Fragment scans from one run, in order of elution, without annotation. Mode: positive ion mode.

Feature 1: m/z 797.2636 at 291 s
• 577.214,4
• 472.157,6
• 471.153,24
• 433.206,2
• 362.120,17
• 361.116,100
• 317.090,6
• 299.080,2
• 291.075,5
• 274.067,2
• 273.064,21
• 259.106,2
• 255.053,4
• 252.083,7
• 251.080,81
• 217.107,3
• 207.054,2
• 181.038,2
• 173.081,2
• 163.028,8
• 155.070,8
• 145.016,2

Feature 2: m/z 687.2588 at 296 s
• 687.262,100
• 643.242,1
• 489.172,1
• 361.123,1
• 273.064,1
• 251.081,1
• 219.080,1
• 217.107,1
• 173.081,1
• 155.070,3
• 111.046,1

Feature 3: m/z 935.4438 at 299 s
• 935.444,100
• 155.072,1

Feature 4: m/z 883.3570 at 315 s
• 883.357,100
• 736.311,1
• 735.292,2
• 717.297,1
• 710.331,1
• 709.316,2
• 647.253,1
• 605.278,1
• 561.264,1
• 475.214,1
• 433.205,2
• 389.180,2
• 261.137,1
• 219.076,5
• 217.107,5
• 199.099,1
• 173.080,4
• 155.070,15
• 149.073,1
• 129.056,1
• 111.046,2
• 103.077,1

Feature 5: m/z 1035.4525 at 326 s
• 1035.450,100
• 770.730,5
• 434.217,5
• 433.212,6
• 365.176,6
• 261.137,7
• 259.108,25
• 220.083,15
• 219.080,39
• 217.107,32
• 194.103,6
• 193.100,30
• 175.088,6
• 174.086,5
• 173.081,28
• 156.076,25
• 155.070,96
• 149.071,21
• 129.056,5
• 111.046,18
• 89.061,6
• 83.050,6

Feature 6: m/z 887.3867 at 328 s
• 887.387,100
• 155.070,1

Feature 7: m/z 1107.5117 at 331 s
• 1107.518,100
• 251.083,1
• 217.111,1
• 173.084,1
• 155.072,5
• 111.046,2

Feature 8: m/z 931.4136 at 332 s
• 931.413,100
• 433.215,1
• 257.091,1
• 220.083,1
• 219.076,1
• 218.113,1
• 217.107,2
• 173.081,2
• 156.076,1
• 155.070,6
• 111.046,1
• 103.077,1

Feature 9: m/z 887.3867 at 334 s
• 887.387,100

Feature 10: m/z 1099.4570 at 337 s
• 1099.456,100
• 951.407,2
• 925.422,2
• 777.358,1
• 759.353,1
• 691.310,1
• 473.207,1
• 435.180,1
• 433.216,2
• 405.169,1
• 389.180,4
• 281.117,1
• 263.106,1
• 261.137,1
• 219.076,10
• 217.107,10
• 173.083,9
• 155.070,32
• 129.056,1
• 127.076,2
• 111.045,5
• 83.050,3

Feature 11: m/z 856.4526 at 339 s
• 650.307,7
• 649.307,14
• 561.291,4
• 434.211,8
• 433.206,36
• 389.180,6
• 345.190,12
• 261.133,9
• 218.110,5
• 217.107,42
• 191.128,4
• 173.081,25
• 156.073,9
• 155.070,100
• 130.096,5
• 129.091,57
• 129.056,5
• 111.046,14
• 103.077,5
• 89.060,4
• 85.065,4
• 83.050,5

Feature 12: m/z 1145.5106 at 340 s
• 649.306,6
• 435.175,4
• 434.210,3
• 433.206,14
• 389.180,6
• 325.139,4
• 281.112,4
• 263.107,3
• 261.133,6
• 220.079,3
• 219.076,33
• 218.110,3
• 217.107,32
• 199.096,4
• 173.081,28
• 156.073,7
• 155.070,100
• 129.055,4
• 127.075,4
• 111.046,16
• 89.061,3
• 83.050,7

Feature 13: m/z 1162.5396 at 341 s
• 1145.512,3
• 865.399,4
• 649.307,10
• 435.176,5
• 434.211,4
• 433.206,18
• 389.179,7
• 325.139,4
• 281.112,5
• 263.102,4
• 261.133,8
• 220.080,3
• 219.076,39
• 218.110,4
• 217.110,37
• 173.081,31
• 156.073,9
• 155.070,100
• 129.055,5
• 127.077,4
• 111.046,19
• 83.050,5

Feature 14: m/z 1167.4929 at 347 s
• 1167.492,100
• 1124.524,1
• 1123.502,2
• 993.475,1
• 975.454,1
• 543.251,1
• 475.212,1
• 473.207,1
• 455.194,1
• 219.079,1
• 217.109,1
• 156.075,1
• 155.070,3
• 111.045,1

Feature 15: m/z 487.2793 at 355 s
• 447.346,2
• 412.231,11
• 411.227,30
• 355.165,2
• 333.144,3
• 316.136,7
• 315.133,30
• 298.127,2
• 297.123,9
• 233.091,2
• 217.107,2
• 208.102,3
• 194.064,5
• 193.061,49
• 175.050,13
• 173.081,3
• 155.070,13
• 124.084,9
• 123.081,100
• 117.091,2
• 111.044,3
• 103.076,2

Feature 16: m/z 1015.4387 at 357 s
• 1015.432,100
• 843.384,1
• 817.337,2
• 653.288,1
• 628.274,1
• 627.260,4
• 601.255,2
• 437.182,1
• 411.170,3
• 385.153,1
• 217.110,3
• 173.081,4
• 160.085,1
• 156.075,1
• 155.070,13
• 149.073,1
• 111.082,1
• 111.046,2
• 103.077,4
• 89.061,1
• 83.087,1
• 83.050,1

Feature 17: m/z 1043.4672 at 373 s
• 1043.465,100
• 1029.536,1
• 693.485,1
• 655.300,1
• 646.560,1
• 631.325,1
• 496.237,1
• 435.369,1
• 217.110,4
• 173.083,4
• 156.075,1
• 155.070,13
• 129.057,1
• 111.045,2
• 104.080,1
• 103.077,5
• 89.061,1

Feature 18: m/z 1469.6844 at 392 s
• 649.305,2
• 605.280,2
• 434.209,1
• 433.206,6
• 389.180,7
• 345.161,2
• 261.138,3
• 218.114,2
• 217.111,24
• 217.087,2
• 199.100,4
• 174.087,2
• 173.083,25
• 156.076,6
• 155.073,100
• 137.062,2
• 129.056,5
• 127.077,4
• 113.061,3
• 111.046,17
• 101.061,2
• 83.051,8

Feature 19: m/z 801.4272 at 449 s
• 801.426,100
• 413.266,2
• 281.252,1
• 155.070,1
• 147.101,2
• 147.047,1
• 133.088,1
• 104.079,1
• 103.076,9
• 95.016,1
• 87.045,1

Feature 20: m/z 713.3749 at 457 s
• 713.374,100
• 147.103,2
• 147.049,1
• 133.088,1
• 103.076,8
• 95.017,1
• 89.061,1

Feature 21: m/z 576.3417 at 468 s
• 576.340,5
• 295.138,2
• 263.112,4
• 251.113,11
• 240.096,4
• 239.095,17
• 221.084,3
• 208.088,3
• 207.087,14
• 191.073,3
• 181.071,7
• 163.060,3
• 159.102,4
• 148.105,2
• 147.101,26
• 147.047,4
• 133.086,3
• 115.076,3
• 104.079,5
• 103.076,100
• 89.060,4
• 87.044,2

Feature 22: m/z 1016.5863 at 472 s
• 447.348,2
• 263.113,3
• 251.113,7
• 251.059,2
• 225.043,8
• 207.087,10
• 193.071,2
• 191.073,3
• 181.071,6
• 167.055,2
• 163.060,3
• 159.101,3
• 148.105,2
• 147.101,28
• 147.047,6
• 117.091,2
• 115.076,3
• 104.079,4
• 103.076,100
• 95.016,2
• 89.060,2
• 87.045,3

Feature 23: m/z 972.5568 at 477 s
• 972.556,2
• 263.114,2
• 251.113,7
• 251.058,1
• 227.022,2
• 225.043,8
• 207.086,11
• 191.073,2
• 181.071,7
• 167.055,2
• 163.060,3
• 159.101,2
• 148.105,2
• 147.101,28
• 147.047,5
• 117.091,2
• 115.076,2
• 104.079,4
• 103.076,100
• 95.016,2
• 89.060,3
• 87.044,2

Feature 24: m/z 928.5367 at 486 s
• 447.347,2
• 371.065,3
• 312.098,2
• 311.098,8
• 293.159,2
• 251.112,3
• 227.025,3
• 226.043,2
• 225.043,12
• 207.086,4
• 181.071,3
• 147.101,21
• 147.047,5
• 133.086,3
• 117.091,2
• 107.052,3
• 104.079,5
• 103.076,100
• 95.016,2
• 91.058,5
• 89.060,4
• 87.045,2

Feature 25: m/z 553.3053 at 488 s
• 553.304,100
• 453.299,2
• 452.296,5
• 451.293,1
• 447.347,1
• 408.307,2
• 375.177,1
• 359.034,1
• 309.278,2
• 225.047,3
• 177.115,2
• 167.058,1
• 147.104,7
• 147.049,2
• 133.088,4
• 117.093,1
• 104.080,1
• 103.077,20
• 95.017,2
• 91.059,1
• 89.061,5
• 87.046,1

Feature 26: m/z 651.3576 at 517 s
• 651.359,3
• 281.105,3
• 255.090,4
• 251.112,4
• 238.080,4
• 237.079,9
• 227.041,3
• 226.043,5
• 225.043,16
• 207.086,5
• 191.073,3
• 181.071,4
• 159.102,3
• 148.105,3
• 147.101,23
• 147.047,4
• 133.086,2
• 115.075,3
• 104.079,8
• 103.076,100
• 91.058,4
• 89.060,5

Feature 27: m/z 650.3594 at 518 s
• 650.359,4
• 281.105,6
• 255.089,6
• 251.112,5
• 249.079,3
• 238.079,2
• 237.079,13
• 227.022,3
• 226.043,4
• 225.042,19
• 207.086,7
• 191.073,3
• 181.071,4
• 159.101,3
• 147.101,27
• 147.047,3
• 133.086,2
• 115.075,3
• 104.079,5
• 103.076,100
• 91.058,3
• 89.060,4

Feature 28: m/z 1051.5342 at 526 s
• 1051.532,100
• 447.353,1
• 225.045,1
• 147.101,7
• 147.047,2
• 133.087,1
• 104.080,3
• 103.076,29
• 95.017,1
• 91.058,1
• 89.061,2
• 87.045,2

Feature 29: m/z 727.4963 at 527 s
• 727.495,16
• 449.262,3
• 448.259,25
• 447.256,100
• 389.214,2
• 185.078,1
• 147.101,2
• 141.052,1
• 103.076,11
• 89.060,1

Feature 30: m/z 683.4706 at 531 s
• 683.469,16
• 405.235,2
• 404.233,22
• 403.230,100
• 345.188,1
• 213.109,1
• 147.101,2
• 141.052,1
• 111.042,1
• 103.076,9
• 89.060,1

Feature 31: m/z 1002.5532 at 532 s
• 447.346,2
• 385.117,3
• 300.062,3
• 299.061,14
• 255.089,2
• 251.113,2
• 237.079,4
• 225.043,4
• 207.086,3
• 191.073,2
• 181.071,3
• 167.055,3
• 147.101,24
• 147.047,5
• 133.086,2
• 117.091,2
• 115.076,2
• 104.079,4
• 103.076,100
• 95.016,2
• 89.060,4
• 87.045,2

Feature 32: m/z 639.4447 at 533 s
• 639.444,16
• 361.209,1
• 360.207,20
• 359.203,100
• 301.161,1
• 185.078,1
• 169.083,1
• 141.052,1
• 103.076,5

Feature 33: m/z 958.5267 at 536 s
• 447.347,2
• 385.116,3
• 300.062,4
• 299.061,14
• 251.112,2
• 237.079,4
• 225.043,4
• 207.090,3
• 191.073,2
• 181.071,4
• 167.055,4
• 147.101,20
• 147.047,4
• 133.086,2
• 117.091,2
• 115.076,2
• 104.079,5
• 103.076,100
• 95.016,3
• 91.058,3
• 89.060,5
• 87.045,3

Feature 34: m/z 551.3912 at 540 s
• 551.392,15
• 272.154,15
• 271.151,100
• 103.076,5

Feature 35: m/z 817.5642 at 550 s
• 817.561,16
• 537.314,3
• 536.312,30
• 535.308,100
• 477.266,3
• 299.061,1
• 225.042,2
• 191.073,1
• 185.078,1
• 147.101,7
• 147.047,3
• 145.067,1
• 133.086,2
• 104.079,2
• 103.076,31
• 95.016,3
• 91.058,2
• 89.060,3
• 87.044,1

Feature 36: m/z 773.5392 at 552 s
• 773.537,19
• 493.288,3
• 492.285,27
• 491.282,100
• 433.240,2
• 185.078,1
• 147.101,3
• 147.047,1
• 103.076,15
• 95.016,1
• 89.060,2

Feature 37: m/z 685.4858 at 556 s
• 685.485,16
• 405.235,2
• 404.233,22
• 403.230,100
• 345.188,1
• 185.078,1
• 103.076,4

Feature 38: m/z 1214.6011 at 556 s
• 1214.605,100
• 656.018,1
• 447.353,1
• 397.351,1
• 299.065,1
• 227.025,1
• 225.045,1
• 223.067,1
• 147.101,9
• 147.049,3
• 133.087,1
• 117.092,1
• 104.080,3
• 103.076,40
• 95.017,1
• 89.061,4
• 87.045,1

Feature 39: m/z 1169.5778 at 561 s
• 1169.577,100
• 828.185,1
• 797.748,1
• 253.169,1
• 225.046,3
• 191.076,1
• 181.073,1
• 155.072,1
• 149.071,1
• 148.106,1
• 147.103,12
• 147.049,4
• 133.087,2
• 115.077,1
• 104.079,4
• 103.076,62
• 95.016,4
• 91.929,1
• 91.059,1
• 89.061,4
• 89.056,1
• 87.045,1

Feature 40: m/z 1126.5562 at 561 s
• 1126.553,100
• 480.557,1
• 363.204,1
• 309.279,3
• 255.232,4
• 225.046,1
• 147.101,8
• 147.049,2
• 133.087,1
• 117.092,1
• 104.080,2
• 103.076,33
• 95.017,2
• 89.061,3
• 87.045,1

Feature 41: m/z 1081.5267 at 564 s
• 1081.525,100
• 447.356,1
• 309.281,1
• 299.066,1
• 255.236,1
• 237.082,1
• 227.025,1
• 225.043,2
• 195.053,1
• 191.075,1
• 148.106,1
• 147.101,8
• 147.048,2
• 133.088,1
• 117.093,1
• 104.080,3
• 103.076,38
• 95.017,2
• 91.059,1
• 89.061,3
• 87.045,1

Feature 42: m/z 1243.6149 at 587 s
• 1243.597,100
• 1203.349,1
• 363.200,1
• 359.029,2
• 299.062,1
• 285.010,2
• 237.080,2
• 236.951,1
• 225.043,2
• 217.905,1
• 148.106,2
• 147.101,23
• 147.048,6
• 133.087,2
• 117.092,2
• 112.087,3
• 104.079,8
• 103.076,94
• 95.017,2
• 91.058,1
• 89.061,7
• 87.045,5

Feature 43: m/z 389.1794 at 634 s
• 345.161,5
• 261.138,4
• 255.062,3
• 218.113,3
• 217.111,19
• 199.099,2
• 184.892,1
• 174.086,3
• 173.083,33
• 167.036,12
• 156.076,10
• 155.072,100
• 149.025,94
• 129.056,6
• 127.077,4
• 113.061,1
• 111.046,16
• 101.061,3
• 85.077,1
• 83.087,4
• 83.051,8

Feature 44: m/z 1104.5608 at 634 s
• 451.254,1
• 447.353,1
• 407.230,2
• 363.203,2
• 319.178,1
• 299.063,3
• 237.081,1
• 227.024,2
• 225.046,3
• 181.072,1
• 177.114,1
• 159.103,1
• 147.103,21
• 147.047,6
• 145.069,1
• 133.088,5
• 104.080,5
• 103.076,100
• 95.017,5
• 91.058,4
• 89.061,8
• 87.045,4

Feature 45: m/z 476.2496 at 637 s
• 434.216,8
• 433.207,45
• 389.187,7
• 217.110,26
• 173.083,22
• 155.072,100
• 111.045,5

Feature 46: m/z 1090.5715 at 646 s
• 1056.058,3
• 908.562,2
• 651.763,2
• 583.342,2
• 539.314,2
• 495.282,2
• 451.258,2
• 447.354,2
• 441.316,2
• 363.200,4
• 319.176,2
• 260.759,2
• 225.046,3
• 167.057,2
• 147.101,14
• 147.049,3
• 133.087,4
• 104.080,6
• 103.076,100
• 95.017,2
• 89.061,8
• 87.045,3

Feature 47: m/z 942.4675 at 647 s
• 942.475,8
• 931.969,2
• 917.267,3
• 901.942,2
• 886.455,2
• 873.840,2
• 583.341,2
• 539.313,3
• 495.284,2
• 451.259,2
• 407.231,3
• 363.204,5
• 319.311,2
• 231.122,2
• 226.954,2
• 225.045,3
• 147.104,16
• 147.048,3
• 104.080,7
• 103.076,100
• 95.017,3
• 89.061,8

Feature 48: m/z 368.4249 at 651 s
• 368.425,100
• 328.238,2
• 327.229,6
• 301.216,1
• 124.088,1
• 107.968,1
• 90.977,4
• 85.077,15

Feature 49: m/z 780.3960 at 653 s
• 780.395,19
• 608.353,6
• 491.675,7
• 308.236,6
• 219.108,6
• 158.966,5
• 151.085,6
• 148.037,6
• 147.103,8
• 103.077,100
• 100.902,5
• 95.017,9
• 90.978,13
• 87.941,5

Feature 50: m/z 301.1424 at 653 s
• 301.144,100
• 297.897,63
• 293.366,10
• 285.225,12
• 284.300,19
• 269.897,94
• 239.890,41
• 238.882,12
• 217.120,27
• 209.879,44
• 184.890,23
• 125.083,11
• 110.073,40
• 107.968,17
• 96.923,16
• 90.978,39
• 85.078,11
• 82.946,16
• 80.949,51

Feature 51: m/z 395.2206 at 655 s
• 367.199,39
• 351.188,21
• 349.188,88
• 333.180,31
• 332.821,36
• 332.186,22
• 331.177,100
• 330.821,47
• 313.171,19
• 209.086,22
• 203.024,22
• 191.022,18
• 191.003,13
• 189.006,73
• 187.029,13
• 177.008,35
• 174.990,72
• 173.013,44
• 158.998,31
• 157.017,13
• 116.986,17
• 116.973,31

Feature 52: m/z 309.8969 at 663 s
• 288.880,46
• 286.881,100
• 270.873,24
• 268.875,70
• 265.915,49
• 264.915,42
• 264.885,31
• 262.881,53
• 257.881,37
• 248.885,27
• 247.907,27
• 246.907,52
• 246.886,43
• 230.877,24
• 228.878,57
• 202.902,28
• 190.918,28
• 155.975,40
• 141.984,22
• 139.990,25
• 116.974,40
• 84.961,34

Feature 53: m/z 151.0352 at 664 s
• 146.030,21
• 144.982,11
• 140.951,12
• 138.980,12
• 133.975,13
• 129.979,9
• 129.020,18
• 128.019,99
• 126.972,15
• 118.035,20
• 115.964,21
• 111.969,16
• 110.009,7
• 107.960,14
• 105.004,31
• 101.025,8
• 100.025,49
• 100.015,19
• 97.010,60
• 89.002,8
• 88.005,100
• 86.993,9

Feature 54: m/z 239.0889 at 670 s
• 239.093,100
• 234.965,34
• 234.885,5
• 229.907,6
• 220.887,4
• 216.954,17
• 210.925,40
• 206.891,6
• 192.914,21
• 155.974,37
• 141.960,4
• 133.087,4
• 131.975,6
• 123.081,4
• 120.982,5
• 113.965,6
• 102.972,16
• 95.086,5
• 90.948,4
• 89.061,22
• 84.960,78
• 81.071,7

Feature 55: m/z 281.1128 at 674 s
• 259.899,65
• 254.891,6
• 253.886,11
• 249.914,11
• 241.883,33
• 237.087,28
• 236.882,60
• 236.857,6
• 231.899,100
• 231.878,6
• 229.906,8
• 226.898,16
• 224.880,9
• 220.083,10
• 219.076,60
• 218.872,11
• 213.892,11
• 208.884,39
• 193.100,16
• 107.071,17
• 89.061,20
• 84.960,17

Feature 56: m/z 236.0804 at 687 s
• 236.080,16
• 231.933,18
• 226.896,4
• 219.933,14
• 214.927,7
• 214.088,2
• 213.922,100
• 213.893,4
• 203.938,25
• 201.922,31
• 193.099,2
• 185.930,6
• 183.912,24
• 179.107,2
• 169.935,17
• 163.029,4
• 155.072,10
• 131.975,2
• 115.965,2
• 113.965,4
• 90.978,2
• 84.961,6

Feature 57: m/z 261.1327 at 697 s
• 261.136,48
• 256.888,23
• 256.855,27
• 237.908,63
• 228.892,8
• 224.901,11
• 208.889,6
• 205.124,7
• 173.083,21
• 159.096,6
• 156.077,6
• 155.977,8
• 155.070,100
• 149.025,12
• 129.056,6
• 127.077,6
• 113.965,8
• 111.045,10
• 102.971,8
• 89.061,7
• 84.960,52
• 83.050,10

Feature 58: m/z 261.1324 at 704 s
• 261.132,53
• 256.888,30
• 256.858,8
• 255.921,8
• 248.869,5
• 238.889,6
• 237.909,44
• 224.899,8
• 217.109,6
• 173.083,27
• 163.114,5
• 155.072,100
• 149.024,11
• 144.927,6
• 135.003,5
• 134.114,5
• 129.056,7
• 127.078,5
• 111.045,9
• 84.960,48
• 83.050,8

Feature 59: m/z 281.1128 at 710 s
• 264.877,7
• 253.884,24
• 237.091,35
• 236.880,14
• 231.901,11
• 226.897,8
• 220.082,10
• 219.076,100
• 216.857,7
• 208.887,7
• 193.100,34
• 175.052,8
• 154.095,5
• 107.070,45
• 95.087,5
• 89.061,34
• 84.961,24

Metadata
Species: Homo sapiens
Instrument: Q Exactive
Preparation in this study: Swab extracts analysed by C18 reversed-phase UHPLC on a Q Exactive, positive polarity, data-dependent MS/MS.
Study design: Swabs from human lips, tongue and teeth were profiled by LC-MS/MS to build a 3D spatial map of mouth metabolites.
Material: mouth swab
Method: C18 RP-UHPLC, Q Exactive, positive mode
Study: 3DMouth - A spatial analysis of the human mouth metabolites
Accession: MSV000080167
